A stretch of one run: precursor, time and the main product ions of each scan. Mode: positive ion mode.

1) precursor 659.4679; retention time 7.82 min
175.134 100;
657.473 65;
233.178 59;
659.472 58;
117.088 56;
656.532 51;
81.030 47;
657.534 46;
215.140 44;
273.182 44;
89.059 42;
244.169 35;
186.118 35;
447.304 30

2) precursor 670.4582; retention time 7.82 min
670.455 100;
667.514 11;
175.133 11;
667.982 10;
117.090 9;
667.444 5;
668.518 5;
273.184 4;
244.169 4;
659.971 4;
186.121 4;
505.360 4;
659.497 4;
365.131 3

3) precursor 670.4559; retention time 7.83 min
670.456 100;
668.479 14;
117.089 12;
667.516 10;
667.375 7;
244.166 6;
667.980 5;
331.235 4;
667.448 4;
291.216 4;
325.199 4;
186.125 4;
563.382 4;
667.629 4

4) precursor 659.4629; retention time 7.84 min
175.129 100;
117.090 97;
186.124 73;
657.480 57;
291.218 56;
657.439 55;
659.463 52;
656.514 47;
215.142 38;
99.080 34;
657.539 32;
81.030 32;
101.095 31;
115.078 29

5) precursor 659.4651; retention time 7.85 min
117.089 100;
175.132 86;
215.144 60;
233.175 52;
657.485 40;
186.122 39;
659.470 34;
657.371 31;
505.331 23;
657.440 20;
389.248 19;
157.103 18;
204.152 17;
447.298 15

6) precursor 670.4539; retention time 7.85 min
670.455 100;
667.505 11;
668.485 7;
117.092 6;
667.976 6;
659.462 5;
215.154 5;
505.338 5;
115.072 4;
186.125 4;
667.430 4;
668.392 4;
302.204 4;
667.552 4

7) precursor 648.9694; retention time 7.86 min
337.104 100;
117.091 13;
647.438 12;
233.174 12;
338.100 10;
175.132 10;
645.475 6;
137.111 4;
146.113 4;
87.042 4;
291.200 3;
159.140 3;
233.148 3;
115.077 3

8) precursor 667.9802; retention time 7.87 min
667.980 100;
665.438 95;
665.496 87;
186.123 56;
81.030 48;
117.088 46;
666.415 46;
213.112 40;
233.168 37;
273.194 33;
273.697 32;
99.042 29;
309.273 29;
241.118 29

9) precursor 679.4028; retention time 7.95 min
365.136 100;
679.410 93;
337.105 71;
366.138 30;
677.414 21;
338.107 16;
677.459 10;
233.179 9;
117.092 8;
367.146 7;
624.352 7;
676.468 6;
677.518 6;
677.361 5

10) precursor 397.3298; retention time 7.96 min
397.329 100;
379.310 9;
395.355 7;
395.380 7;
183.949 7;
227.174 6;
81.072 5;
247.149 4;
291.248 4;
324.204 4;
121.097 4;
84.091 4;
109.104 4;
369.189 4

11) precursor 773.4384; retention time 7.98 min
459.322 100;
460.326 36;
337.103 22;
461.336 7;
338.106 4;
773.437 3;
771.550 3;
769.541 3;
770.548 2;
477.337 2

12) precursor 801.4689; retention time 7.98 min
459.324 100;
460.326 39;
365.135 30;
799.589 12;
801.467 7;
337.103 6;
366.140 6;
461.336 6;
798.578 5;
799.457 5;
797.565 5;
184.070 4;
233.170 3;
477.338 3

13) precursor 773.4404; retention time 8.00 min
459.322 100;
460.329 36;
337.103 12;
461.328 6;
338.111 5;
459.233 3;
771.543 2;
365.131 2

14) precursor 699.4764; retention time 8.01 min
699.480 100;
697.498 19;
117.089 10;
273.186 9;
697.003 8;
175.133 6;
696.539 4;
233.171 4;
696.418 4;
302.210 3;
349.159 3;
244.167 3;
697.951 3;
186.126 3

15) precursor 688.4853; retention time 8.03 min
117.091 100;
186.125 43;
244.165 40;
233.179 30;
291.212 30;
81.028 26;
204.152 26;
175.131 25;
685.470 19;
360.246 18;
505.335 17;
447.314 17;
313.196 16;
273.186 16

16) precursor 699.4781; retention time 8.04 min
699.477 100;
696.995 14;
697.510 9;
244.166 6;
117.090 6;
349.183 5;
311.297 5;
696.558 5;
696.505 5;
337.102 4;
233.174 4;
697.460 4;
621.431 3;
389.273 3

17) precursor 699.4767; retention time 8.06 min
699.476 100;
697.007 12;
697.502 11;
389.252 8;
215.142 7;
117.089 7;
175.132 6;
696.511 4;
302.204 4;
401.225 3;
622.422 3;
360.239 3;
186.124 3;
311.295 3

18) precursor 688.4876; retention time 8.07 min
117.090 100;
175.131 42;
273.188 41;
186.122 40;
302.208 30;
215.145 28;
244.166 28;
233.172 26;
686.456 24;
505.332 22;
447.286 21;
137.108 20;
331.736 19;
389.251 19

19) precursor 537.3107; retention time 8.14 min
537.309 100;
282.280 15;
535.390 10;
283.282 5;
534.383 4;
337.232 3;
233.175 3;
430.119 3;
90.092 3;
473.436 3;
128.901 3;
337.092 3;
125.057 2;
281.298 2

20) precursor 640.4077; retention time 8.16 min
640.413 100;
87.042 26;
637.932 22;
638.445 14;
637.448 11;
325.199 7;
481.338 7;
451.360 7;
617.922 7;
638.540 7;
476.296 6;
252.213 6;
637.499 6;
317.164 6

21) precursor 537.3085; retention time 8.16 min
537.308 100;
282.280 40;
535.388 24;
143.101 21;
207.099 14;
299.285 12;
186.926 11;
517.337 11;
233.175 11;
519.418 11;
153.130 10;
516.487 9;
121.099 9;
223.165 9

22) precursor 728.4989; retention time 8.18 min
728.497 100;
726.522 16;
117.090 11;
726.023 8;
725.854 8;
233.177 8;
724.600 7;
725.404 5;
725.515 5;
413.286 4;
621.411 4;
717.504 4;
563.360 3;
137.105 3

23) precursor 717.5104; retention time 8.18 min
117.091 100;
215.145 61;
186.124 55;
175.133 50;
244.162 50;
233.170 49;
715.524 48;
337.099 36;
291.212 26;
437.211 25;
302.203 19;
377.197 16;
81.028 16;
447.292 15

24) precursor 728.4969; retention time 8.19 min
728.500 100;
726.026 20;
726.520 14;
117.091 7;
175.131 6;
233.175 6;
725.511 6;
725.600 5;
718.007 4;
371.243 3;
505.342 3;
337.106 3;
215.144 3;
301.226 3

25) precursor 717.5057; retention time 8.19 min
117.089 100;
175.131 79;
233.177 51;
244.163 49;
186.123 45;
81.029 36;
715.529 36;
273.165 25;
215.143 22;
715.460 21;
273.185 20;
135.100 18;
176.136 18;
621.414 17

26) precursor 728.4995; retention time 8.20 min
728.502 100;
726.518 12;
726.021 9;
117.090 8;
215.147 5;
725.508 5;
175.131 5;
81.027 4;
186.120 4;
244.164 3;
447.305 3;
273.181 3;
718.013 3;
233.170 2

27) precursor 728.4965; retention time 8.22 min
728.498 100;
726.019 14;
726.520 12;
117.090 12;
175.134 5;
186.124 5;
725.511 5;
726.444 4;
215.150 4;
87.044 3;
389.269 3;
725.831 3;
302.203 3;
273.186 3

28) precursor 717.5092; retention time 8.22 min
117.089 100;
186.122 91;
273.187 70;
233.174 66;
215.143 38;
715.535 37;
244.166 35;
81.029 30;
447.295 28;
157.117 25;
331.221 24;
175.132 23;
118.092 23;
714.547 22

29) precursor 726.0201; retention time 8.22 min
726.020 100;
722.582 48;
723.601 41;
723.389 39;
186.124 29;
117.090 28;
723.486 23;
175.130 22;
365.136 16;
717.518 15;
505.339 15;
724.391 14;
215.142 14;
718.004 13

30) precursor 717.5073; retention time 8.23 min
117.090 100;
215.145 91;
175.131 81;
233.172 78;
186.124 73;
99.080 54;
715.529 54;
302.208 49;
679.464 44;
157.119 38;
244.163 37;
717.513 36;
715.491 36;
157.102 35

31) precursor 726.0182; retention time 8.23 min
723.386 100;
722.590 82;
726.021 51;
175.131 50;
723.597 47;
117.090 44;
723.482 28;
724.389 26;
724.472 22;
679.458 21;
723.529 21;
447.295 20;
337.109 20;
186.124 17

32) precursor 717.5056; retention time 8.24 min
117.089 100;
186.123 58;
175.132 54;
233.175 42;
215.144 41;
244.169 39;
99.079 30;
273.184 29;
715.525 27;
157.103 23;
101.095 20;
302.711 20;
115.073 19;
447.299 18

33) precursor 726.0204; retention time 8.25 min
723.398 100;
117.089 81;
726.027 73;
722.590 72;
724.402 68;
723.508 64;
175.134 53;
447.296 35;
717.505 33;
273.187 33;
302.209 29;
718.006 27;
337.103 27;
244.169 26

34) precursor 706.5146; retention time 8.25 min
365.137 100;
117.091 56;
175.130 55;
233.175 49;
115.074 33;
204.152 29;
349.256 27;
703.507 25;
291.210 21;
262.191 21;
703.632 20;
320.239 17;
505.281 16;
108.086 16

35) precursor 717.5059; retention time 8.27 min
117.090 100;
175.131 49;
99.080 47;
186.124 47;
215.146 46;
273.187 41;
115.073 40;
157.100 39;
715.535 38;
313.199 38;
244.168 37;
233.176 33;
87.045 30;
621.423 30

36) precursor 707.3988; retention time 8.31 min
707.398 100;
337.105 69;
365.135 31;
705.512 12;
338.108 12;
175.131 11;
117.089 10;
651.341 10;
653.351 9;
349.257 8;
705.439 8;
204.154 6;
225.039 6;
115.074 6

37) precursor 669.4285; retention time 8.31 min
669.429 100;
87.042 23;
667.454 20;
666.947 19;
229.140 14;
667.505 11;
200.119 9;
81.030 5;
599.432 5;
667.310 4;
215.146 4;
203.126 3;
261.169 3;
413.253 3

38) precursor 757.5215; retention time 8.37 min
757.520 100;
755.552 24;
755.038 15;
365.132 8;
117.089 6;
754.552 6;
175.137 5;
753.542 4;
366.138 4;
747.026 3;
273.185 3;
233.173 3;
755.473 3;
738.568 3

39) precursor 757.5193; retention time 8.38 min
757.519 100;
755.034 20;
755.547 19;
365.137 7;
215.148 5;
175.134 2;
117.087 2;
115.074 2;
747.284 2;
389.253 2;
737.503 2;
753.494 2;
97.098 2;
719.492 2

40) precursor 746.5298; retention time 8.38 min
117.091 100;
186.124 46;
744.837 32;
175.129 29;
233.174 28;
215.145 25;
505.330 20;
273.190 19;
743.515 18;
244.163 16;
291.214 16;
81.030 15;
447.301 12;
157.120 10

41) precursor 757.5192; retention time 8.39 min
757.520 100;
755.549 21;
755.039 18;
365.135 6;
117.090 6;
754.559 4;
233.172 4;
738.506 3;
331.225 3;
360.250 3;
366.146 3;
99.077 2;
175.128 2;
350.256 2

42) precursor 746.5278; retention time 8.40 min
117.090 100;
744.847 100;
186.124 73;
175.131 65;
244.163 65;
505.333 45;
215.147 44;
233.172 44;
337.101 43;
101.095 41;
81.032 40;
743.516 35;
447.293 31;
235.162 30

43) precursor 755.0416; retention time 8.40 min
755.047 100;
117.091 35;
175.132 30;
621.418 27;
365.129 25;
233.177 19;
751.515 17;
753.073 17;
679.459 16;
291.216 15;
81.029 15;
313.200 15;
389.261 14;
371.248 14

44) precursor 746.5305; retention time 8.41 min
117.091 100;
215.146 62;
175.130 56;
244.166 53;
744.843 43;
186.122 42;
273.185 28;
233.173 25;
302.204 22;
505.333 21;
447.288 20;
389.253 17;
743.524 17;
744.511 16

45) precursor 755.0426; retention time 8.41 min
755.037 100;
117.089 31;
273.184 28;
215.147 27;
365.136 24;
81.028 23;
244.158 22;
175.131 21;
186.122 19;
233.173 17;
621.414 14;
753.483 14;
752.455 14;
751.554 13

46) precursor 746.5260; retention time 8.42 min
117.090 100;
175.133 73;
215.145 70;
244.167 65;
273.187 57;
233.175 49;
744.847 44;
186.123 41;
302.207 39;
115.073 26;
743.532 24;
563.377 23;
447.291 20;
331.232 20

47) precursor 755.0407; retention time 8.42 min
755.044 100;
117.091 32;
273.191 32;
175.133 25;
505.338 17;
331.218 16;
365.133 13;
752.568 12;
447.297 12;
506.343 12;
302.184 11;
621.417 11;
747.036 11;
176.142 10

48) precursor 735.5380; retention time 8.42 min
733.540 100;
175.131 97;
117.090 83;
233.174 67;
108.085 43;
115.075 42;
87.042 38;
291.217 38;
570.467 37;
204.151 33;
571.480 30;
367.263 30;
732.537 30;
421.231 29

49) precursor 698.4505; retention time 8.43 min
698.452 100;
695.973 22;
87.042 19;
696.481 15;
696.538 10;
229.145 7;
695.527 6;
101.067 5;
695.466 5;
362.234 4;
81.029 3;
445.274 3;
177.111 3;
261.144 3

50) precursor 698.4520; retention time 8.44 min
698.452 100;
695.973 31;
696.475 28;
87.043 22;
696.545 12;
695.541 12;
81.031 5;
203.130 4;
200.118 4;
229.142 4;
695.401 4;
337.104 3;
676.908 3;
675.939 2

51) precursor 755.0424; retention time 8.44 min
755.040 100;
175.133 26;
389.250 21;
244.165 19;
117.090 19;
302.203 17;
621.414 15;
679.456 15;
233.171 14;
365.137 14;
753.080 14;
115.073 12;
99.078 12;
186.122 12

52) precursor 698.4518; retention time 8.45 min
698.451 100;
695.973 28;
87.042 24;
696.479 20;
696.555 8;
337.109 6;
203.126 6;
675.447 5;
695.511 5;
258.164 4;
695.469 4;
117.089 3;
229.142 3;
457.277 3

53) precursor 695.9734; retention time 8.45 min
87.043 100;
695.973 88;
693.480 44;
81.028 25;
694.001 22;
675.959 22;
203.125 16;
200.112 14;
694.426 14;
692.461 13;
187.127 13;
359.209 13;
117.089 12;
631.403 11

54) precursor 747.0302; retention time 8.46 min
117.090 100;
745.186 97;
745.510 75;
244.170 59;
744.838 59;
186.129 46;
175.135 42;
302.209 35;
87.042 30;
505.329 29;
215.145 27;
563.384 24;
272.179 21;
744.490 21

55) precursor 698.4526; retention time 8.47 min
698.451 100;
695.974 32;
696.475 26;
87.042 19;
696.545 6;
695.533 6;
258.163 5;
200.119 5;
695.483 4;
203.133 4;
229.138 3;
261.158 3;
417.244 3;
287.186 2

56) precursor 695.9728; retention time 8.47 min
87.042 100;
695.978 97;
693.496 44;
200.123 28;
261.176 20;
229.142 20;
101.094 19;
693.330 15;
101.071 14;
203.126 12;
675.447 11;
692.476 11;
533.333 11;
692.548 11

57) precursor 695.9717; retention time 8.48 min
87.042 100;
695.968 96;
693.484 50;
203.129 24;
287.191 20;
692.473 19;
693.796 16;
95.083 14;
319.208 13;
81.030 12;
694.205 12;
694.003 12;
401.244 12;
524.506 11

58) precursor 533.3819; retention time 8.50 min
533.378 100;
531.390 31;
282.279 25;
281.298 10;
128.103 9;
282.241 7;
516.479 7;
530.416 7;
521.925 6;
101.074 6;
185.146 5;
519.446 5;
530.336 5;
223.093 5

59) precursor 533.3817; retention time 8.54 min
533.383 100;
531.385 8;
282.274 3;
530.435 2;
531.333 2;
530.373 2;
193.122 2;
119.097 2;
113.055 1;
193.103 1;
515.361 1;
516.358 1;
497.428 1;
130.070 1

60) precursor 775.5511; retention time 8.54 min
117.090 100;
175.131 41;
186.123 33;
233.173 32;
215.144 28;
244.164 28;
273.188 26;
773.578 23;
337.102 22;
184.072 21;
302.208 16;
771.556 15;
389.248 14;
505.336 14

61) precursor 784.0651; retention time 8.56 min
784.061 100;
750.583 46;
781.582 44;
588.532 36;
117.090 34;
260.236 30;
175.132 24;
589.540 17;
244.165 17;
780.557 17;
775.552 16;
782.091 16;
233.176 16;
505.338 16

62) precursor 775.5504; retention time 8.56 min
117.090 100;
175.132 65;
215.145 64;
186.124 56;
273.186 40;
233.177 38;
302.207 36;
773.586 26;
99.079 25;
773.510 22;
244.162 21;
365.140 19;
101.094 19;
775.542 19

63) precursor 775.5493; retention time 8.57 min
117.088 100;
175.132 95;
244.166 61;
273.187 55;
233.174 38;
186.123 36;
81.029 34;
184.072 34;
215.146 34;
331.223 30;
302.205 30;
99.082 29;
389.255 28;
738.505 26

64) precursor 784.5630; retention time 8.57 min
784.565 100;
117.091 81;
175.133 65;
781.582 39;
365.137 33;
447.296 31;
782.586 28;
186.122 27;
505.327 25;
750.584 22;
99.079 21;
260.236 21;
233.177 20;
302.205 19

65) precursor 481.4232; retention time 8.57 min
481.425 100;
479.359 12;
121.101 11;
133.102 10;
183.182 8;
130.096 7;
163.146 6;
151.111 6;
110.102 6;
463.419 6;
147.118 6;
135.115 6;
160.118 6;
164.081 6

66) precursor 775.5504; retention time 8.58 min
117.090 100;
175.132 49;
215.145 43;
244.167 43;
273.188 37;
302.209 35;
233.176 26;
186.125 22;
389.255 18;
775.551 16;
81.031 14;
291.213 13;
115.074 13;
331.731 13

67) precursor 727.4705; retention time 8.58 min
727.473 100;
724.996 35;
725.492 29;
87.042 15;
117.089 7;
175.131 6;
337.104 5;
200.121 5;
233.170 4;
704.470 4;
287.182 4;
99.080 4;
685.427 3;
229.141 3

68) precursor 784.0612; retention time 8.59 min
784.064 100;
117.089 35;
365.139 26;
781.575 19;
780.466 17;
186.126 15;
780.524 14;
99.082 14;
447.297 13;
302.205 12;
588.527 11;
244.164 10;
233.175 10;
781.518 10

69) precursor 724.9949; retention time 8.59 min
87.043 100;
724.990 94;
722.533 28;
175.129 21;
229.139 21;
117.089 20;
723.021 19;
704.972 16;
704.464 16;
705.470 15;
203.129 14;
675.467 13;
337.097 11;
227.130 10

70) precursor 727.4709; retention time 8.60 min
727.474 100;
724.996 40;
725.497 30;
87.042 16;
725.551 9;
233.175 7;
203.126 5;
117.091 4;
337.108 4;
200.119 4;
108.087 4;
175.127 3;
229.141 3;
137.108 3

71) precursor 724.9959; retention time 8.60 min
87.043 100;
724.990 72;
722.513 35;
175.132 33;
117.091 30;
203.127 21;
233.173 17;
723.011 15;
337.111 14;
99.078 12;
157.120 11;
88.044 10;
704.972 10;
721.503 9

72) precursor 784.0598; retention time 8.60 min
784.065 100;
365.140 35;
175.131 31;
781.583 24;
117.089 24;
260.239 19;
302.202 16;
780.460 15;
737.496 15;
273.189 14;
563.378 14;
99.079 13;
331.232 13;
244.163 13

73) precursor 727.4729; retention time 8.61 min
727.473 100;
725.496 41;
724.992 29;
87.043 19;
203.126 6;
337.101 6;
117.089 5;
137.105 4;
229.143 4;
99.080 4;
704.467 3;
258.162 3;
145.086 3;
175.136 3

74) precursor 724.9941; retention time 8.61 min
724.991 100;
87.043 72;
117.089 46;
722.519 30;
233.176 17;
337.106 13;
291.215 12;
175.135 12;
723.020 11;
186.126 10;
99.079 10;
81.029 9;
721.525 9;
203.123 9

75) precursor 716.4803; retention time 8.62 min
87.042 100;
713.541 33;
203.126 25;
81.029 23;
229.143 19;
262.253 15;
200.124 14;
171.100 14;
713.482 12;
145.087 11;
258.170 10;
714.537 10;
88.046 9;
399.210 9

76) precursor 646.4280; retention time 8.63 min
646.431 100;
337.104 71;
643.489 28;
644.454 25;
643.439 13;
643.938 12;
644.512 11;
157.126 10;
273.211 10;
235.166 9;
421.347 8;
206.140 7;
406.374 6;
227.199 6

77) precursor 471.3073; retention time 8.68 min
469.363 100;
428.353 46;
431.392 42;
469.399 40;
468.531 38;
423.078 34;
117.091 31;
97.097 30;
272.210 30;
275.042 30;
321.809 30;
151.146 28;
161.131 28;
469.306 28

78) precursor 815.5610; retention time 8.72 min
815.563 100;
813.584 19;
813.079 12;
117.090 9;
175.132 4;
115.072 3;
99.077 3;
737.503 3;
302.206 3;
215.147 3;
81.030 3;
235.164 2;
505.335 2;
811.555 2

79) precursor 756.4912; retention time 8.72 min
337.104 100;
756.495 96;
754.016 35;
754.517 21;
338.109 18;
87.043 14;
753.551 12;
203.125 9;
733.998 9;
733.498 8;
753.600 6;
200.122 6;
754.607 6;
145.084 5

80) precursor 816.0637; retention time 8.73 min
816.063 100;
813.088 23;
813.586 23;
814.084 13;
814.553 11;
117.090 8;
175.132 5;
99.080 4;
389.253 3;
186.123 3;
87.043 3;
81.029 3;
233.176 3;
244.164 3

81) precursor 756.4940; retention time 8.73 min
756.492 100;
337.104 90;
754.017 28;
754.522 25;
87.043 18;
338.107 11;
733.494 7;
754.592 5;
229.140 4;
733.989 4;
203.124 4;
753.541 4;
734.495 3;
313.198 3

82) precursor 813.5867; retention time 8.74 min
813.591 100;
117.090 43;
175.132 32;
233.172 21;
389.249 19;
186.125 19;
81.031 19;
810.611 17;
679.462 15;
115.075 14;
447.287 14;
99.079 14;
438.286 14;
621.414 13

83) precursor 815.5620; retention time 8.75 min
815.561 100;
813.588 22;
813.084 19;
117.089 7;
175.132 5;
186.123 3;
302.208 2;
505.333 2;
273.183 2;
215.146 2;
447.297 2;
563.378 2;
389.257 2;
99.079 2

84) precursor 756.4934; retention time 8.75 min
756.494 100;
337.104 57;
754.019 42;
754.520 29;
87.043 22;
338.109 9;
203.128 6;
365.135 5;
733.995 5;
753.566 5;
200.117 4;
754.958 4;
733.491 3;
441.303 3

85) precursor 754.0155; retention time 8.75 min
337.104 100;
754.020 74;
87.043 69;
751.541 20;
733.478 14;
752.036 13;
338.108 13;
203.129 12;
258.162 10;
733.995 10;
365.137 9;
261.166 8;
441.301 7;
117.090 6

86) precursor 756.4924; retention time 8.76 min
756.494 100;
337.104 40;
754.514 30;
754.013 28;
87.041 13;
338.105 10;
229.141 3;
733.490 3;
733.988 3;
754.587 3;
753.493 3;
753.557 3;
81.030 2;
200.122 2

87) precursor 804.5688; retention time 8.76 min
117.090 100;
175.133 64;
186.122 40;
215.144 39;
233.175 29;
273.186 28;
244.167 25;
389.256 23;
115.074 23;
99.079 18;
447.292 17;
291.215 16;
81.029 16;
679.455 15

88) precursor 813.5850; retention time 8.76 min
813.594 100;
117.090 57;
175.133 49;
447.293 42;
679.465 32;
563.375 30;
389.254 29;
99.079 29;
795.542 25;
505.333 25;
811.594 24;
313.200 20;
87.042 19;
811.104 19

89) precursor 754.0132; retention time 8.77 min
337.105 100;
754.014 49;
87.043 41;
338.110 18;
751.532 13;
733.489 9;
751.593 8;
752.048 8;
441.296 8;
733.987 7;
203.130 6;
200.119 6;
117.091 5;
233.171 5

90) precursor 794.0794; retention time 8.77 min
175.132 100;
117.090 95;
233.174 61;
108.085 28;
791.573 24;
87.042 22;
157.120 21;
320.242 20;
99.079 19;
792.556 16;
115.074 16;
262.195 15;
135.099 14;
204.155 14

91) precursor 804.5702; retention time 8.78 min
117.089 100;
175.133 78;
233.174 42;
215.144 41;
186.124 39;
244.166 37;
273.188 35;
99.079 29;
302.206 23;
115.073 23;
157.121 19;
447.293 17;
389.255 16;
563.378 16

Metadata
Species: Homo sapiens
Acquired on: maXis
Material: feces
Dataset: Danone fermentation study
Repository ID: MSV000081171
